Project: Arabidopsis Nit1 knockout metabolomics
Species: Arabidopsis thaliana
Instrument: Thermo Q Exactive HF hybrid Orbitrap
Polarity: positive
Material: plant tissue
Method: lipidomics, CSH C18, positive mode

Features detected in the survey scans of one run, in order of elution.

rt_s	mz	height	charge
365	782.5687	5.1e5	-
365	532.4400	4.8e5	1
365	1016.7502	4.0e5	1
365	763.6028	4.0e5	-
365	563.5197	3.9e5	1
365	197.4074	3.9e5	-
365	1015.7484	3.8e5	-
365	1001.6702	3.8e5	1
365	886.7122	3.7e5	-
365	861.7153	3.6e5	1
365	800.6250	2.6e6	1
365	242.1210	6.5e5	-
365	814.6332	3.9e6	1
365	805.5812	2.5e6	1
365	852.6482	9.4e5	1
367	214.0804	1.3e6	-
367	200.0740	7.0e5	-
367	188.0551	5.2e5	-
367	907.5328	3.1e6	1
367	325.2209	9.4e5	-
367	919.5957	5.3e5	-
367	536.5773	8.5e5	1
368	963.5842	4.6e5	1
368	221.3845	3.9e5	-
368	915.5253	2.9e6	1
368	909.2385	4.2e5	-
369	908.2375	4.4e5	-
369	1072.3093	4.2e5	1
369	878.5221	5.1e5	-
370	981.6526	2.9e6	1
370	996.6637	1.2e6	1
370	900.9287	1.0e6	-
370	616.2486	4.5e5	-
370	1089.7103	4.4e5	1
370	901.9485	7.5e5	-
371	223.6393	3.4e6	2
371	994.6653	2.2e6	-
371	953.6034	9.3e5	1
371	834.5314	7.2e5	1
371	223.1302	6.2e5	-
371	615.2464	6.0e5	-
371	879.5203	4.5e5	-
371	880.5214	4.1e5	-
371	1008.6820	1.3e6	1
371	862.7278	6.3e5	-
372	720.5536	1.9e6	1
372	1088.7056	4.7e5	-
372	980.6477	3.9e6	-
372	995.6690	2.1e6	-
372	522.5979	2.0e6	1
372	937.5316	6.1e5	-
372	223.1368	3.7e5	-
372	838.6573	1.7e6	1
372	214.1017	8.8e5	-
372	752.5536	6.0e5	-
372	567.4210	5.0e5	-
372	796.6075	4.5e5	-
373	568.4279	1.3e6	1
373	751.5511	7.3e5	-
373	180.1596	3.7e5	-
374	132.1384	3.7e5	-
374	871.6233	5.1e5	-
375	214.1013	1.0e6	-
375	532.4401	4.4e5	1
375	814.6330	4.3e6	1
375	921.5377	2.1e6	1
375	844.6078	2.0e6	1
375	746.5711	1.7e6	1
375	679.6187	1.2e6	-
375	234.8829	1.2e6	2
375	870.6224	1.1e6	-
375	235.1336	9.1e5	-
375	551.4254	7.5e5	-
375	234.8905	7.4e5	2
375	235.1411	5.5e5	-
375	214.0741	5.2e5	-
375	543.4930	4.6e5	1
375	956.5531	4.5e5	-
375	764.5310	4.2e5	-
375	930.6815	4.0e5	1
376	907.5250	3.9e6	1
376	749.6243	6.6e5	1
376	810.6017	1.1e6	1
377	552.4330	2.6e6	1
377	826.6783	7.6e5	1
377	535.4311	5.7e5	-
377	697.6289	5.5e5	1
377	800.6619	4.6e5	1
377	1026.6543	2.3e6	1
377	917.5802	8.7e5	1
377	1040.6703	6.8e5	1
377	688.5733	5.6e5	-
378	784.6615	1.1e6	1
378	848.2727	5.8e5	1
378	957.5568	4.2e5	1
378	304.2086	3.7e5	-
379	575.5039	4.4e6	1
379	337.2740	3.9e6	1
379	593.5150	1.8e6	1
379	152.6324	1.4e6	-
379	152.6364	8.7e5	-
379	680.6215	8.1e5	1
379	263.2372	6.8e5	-
379	152.8832	5.6e5	-
379	152.8871	3.7e5	-
379	141.0006	4.3e6	1
379	632.4741	7.4e5	1
380	131.1625	1.7e6	-
380	214.1019	1.2e6	-
380	214.1057	6.3e5	-
380	214.0334	4.1e5	-
380	867.5434	3.8e6	1
380	683.4842	7.2e5	1
380	631.4709	1.5e6	-
380	214.1020	8.3e5	-
381	931.5960	1.6e6	1
381	673.4559	7.0e5	1
381	536.6141	5.4e5	1
382	214.1019	1.1e6	-
382	214.0741	6.0e5	-
382	144.1749	4.4e5	-
383	301.1413	4.4e6	1
383	664.5890	2.1e6	1
383	601.5195	5.9e5	1
383	619.5301	4.3e5	-
383	657.4866	5.6e5	1
384	878.6704	2.3e6	1
384	856.6885	1.7e6	1
384	413.2668	1.1e6	1
384	830.6727	1.3e6	1
384	816.5500	7.7e5	1
385	794.5682	2.0e6	1
385	852.6549	2.0e6	1
385	866.6652	1.0e6	1
385	436.3425	9.7e5	-
385	798.6019	8.4e5	1
385	844.6467	4.2e5	1
385	663.4546	4.2e5	1
385	442.4048	2.9e6	1
385	892.6084	6.3e5	-
385	769.4875	6.0e5	1
385	191.0706	6.0e5	-
386	545.5090	2.3e6	1
386	840.6493	1.4e6	1
386	891.5651	3.7e6	1
386	870.6229	2.6e6	1
386	913.5469	6.0e5	1
388	554.4484	5.4e5	1
388	552.5143	4.8e5	1
388	1090.7161	3.5e5	-
388	614.2408	3.5e5	-
388	223.3818	2.7e6	2
388	223.6323	2.0e6	2
388	223.3888	1.8e6	2
388	662.5718	1.5e6	1
388	223.6394	1.3e6	-
388	875.5702	1.3e6	1
388	980.6479	1.3e6	1
388	1000.7365	9.0e5	1
388	994.6650	8.1e5	1
388	565.5679	7.3e5	1
388	908.5279	5.4e5	1
388	615.2447	5.1e5	1
388	937.5313	4.2e5	1
388	907.5230	3.8e5	-
388	1017.7643	3.8e5	1
390	931.5973	4.3e5	1
390	820.5497	3.8e5	-
391	619.5304	3.7e5	1
391	641.5124	4.3e6	1
391	568.4284	4.1e6	-
391	664.5890	9.0e5	1
391	854.6652	4.9e5	1
391	973.4844	3.6e5	1
392	696.5929	6.9e5	1
392	781.5818	5.2e5	1
393	867.5441	4.6e5	1
394	214.0804	1.5e6	-
394	214.1021	1.3e6	-
394	214.1056	5.4e5	-
394	144.1749	4.4e5	-
394	447.8335	4.1e5	2
394	129.1024	4.8e5	-
395	436.3427	1.2e6	1
395	679.4324	1.1e6	1
395	868.5841	5.8e5	1
395	434.8256	4.9e5	2
395	805.6126	4.3e5	1
395	724.4903	3.5e5	-
395	414.2703	3.5e5	-
395	702.6022	4.3e6	1
395	846.5999	1.6e6	1
395	676.5863	1.1e6	1
395	1029.7025	8.2e5	1
395	209.0811	8.0e5	-
395	800.6590	7.5e5	1
395	769.4874	4.9e5	1
396	363.2687	2.7e6	1
396	654.6042	1.6e6	1
396	807.5962	9.5e5	1
